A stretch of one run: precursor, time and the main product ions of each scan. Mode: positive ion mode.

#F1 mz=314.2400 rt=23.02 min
m/z 55.0221=8.0 55.0584=32.1 56.0613=8.1 67.0568=15.9 71.0482=7.3 71.0862=10.9 72.0884=7.3 77.0407=13.3 79.0556=24.0 81.0712=13.6 83.0893=8.9 91.0574=12.4 94.0692=7.3 95.0878=12.7 100.0812=8.7 107.0451=6.7 107.0827=14.6 110.1044=9.1 119.0871=14.2 121.1046=7.1 133.1006=7.5 135.1182=10.1 136.1171=7.6 141.1279=53.9 142.1322=29.7 152.1149=12.0 153.1248=10.7 154.1323=10.7 162.1391=11.0 169.1214=16.9 170.1259=16.9 182.1231=8.8 242.1977=13.5 260.1996=10.5 278.2154=83.0 296.2283=100.0

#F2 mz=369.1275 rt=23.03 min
m/z 181.0513=13.3 209.0508=5.7 223.0690=8.9 225.0851=26.7 237.0751=50.1 237.0885=16.8 238.9841=12.2 291.0492=10.1 333.1711=43.4 333.2108=7.2 351.1805=100.0 351.1968=51.6 351.2119=7.4

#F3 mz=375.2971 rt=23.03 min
m/z 86.0975=33.5 159.0406=6.1 231.0967=76.8 243.0940=15.0 252.9662=11.5 268.9931=63.1 270.9925=87.1 337.2054=17.7 357.1898=100.0

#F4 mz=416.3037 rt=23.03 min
m/z 94.0735=8.5 159.1198=5.5 225.0600=6.6 230.1207=13.3 238.0742=10.1 238.0874=20.8 352.1787=12.7 352.1978=46.8 369.1782=21.0 370.2022=100.0

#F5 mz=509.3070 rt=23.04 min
m/z 180.1097=1.1 185.0418=2.3 347.2340=3.1 347.2581=23.7 447.3140=7.0 509.3080=100.0

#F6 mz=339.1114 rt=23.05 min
m/z 81.0739=19.8 138.0563=100.0 152.1046=19.0 154.1306=16.4 194.1109=18.4 194.1217=15.3 202.0445=12.5 203.8499=25.1 293.1346=15.1

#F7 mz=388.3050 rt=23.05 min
m/z 73.0480=22.7 129.0514=15.1 191.0060=5.3 207.0207=4.1 222.9402=12.8 248.9875=13.5 250.9640=50.4 265.0229=12.4 267.0005=81.9 281.0524=28.7 324.2010=5.1 355.0710=100.0 370.1663=7.3 371.1090=9.1

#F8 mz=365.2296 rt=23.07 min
m/z 99.0420=10.7 106.0755=5.5 300.9921=4.7 365.2304=100.0

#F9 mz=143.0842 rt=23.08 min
m/z 55.0557=9.7 55.9404=4.9 56.9428=24.7 57.9467=5.0 60.9891=91.7 71.0512=16.6 84.9602=6.0 126.0978=29.4 127.0592=36.9 128.0636=100.0

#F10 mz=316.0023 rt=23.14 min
m/z 132.9074=5.2 141.0511=16.2 141.0669=100.0 142.0745=27.1 142.0813=40.7 155.0201=22.7 169.0615=26.6 169.0732=29.6 170.0742=41.6 181.0864=18.4

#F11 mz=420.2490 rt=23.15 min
m/z 109.1004=22.6 116.0733=31.1 136.1155=29.5 146.0899=8.7 146.1006=21.8 149.0277=8.8 150.0960=8.8 155.1084=44.9 164.1091=80.7 192.1026=100.0 195.1400=30.2 259.2046=23.2 277.2195=18.0 295.2428=24.8 313.2389=6.4 379.1311=14.1

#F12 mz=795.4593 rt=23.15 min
m/z 84.0785=6.9 173.0885=5.9 211.1426=10.9 296.1927=15.5 312.1542=66.2 383.2283=11.8 385.2484=8.9 385.2643=17.7 411.1973=6.1 411.2241=100.0 706.3842=49.6 706.4054=63.6 706.4290=35.8

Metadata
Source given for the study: vinegar
Mass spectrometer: Agilent 5977B,  TripleTOF5600
Material: commercial vinegar
Dataset: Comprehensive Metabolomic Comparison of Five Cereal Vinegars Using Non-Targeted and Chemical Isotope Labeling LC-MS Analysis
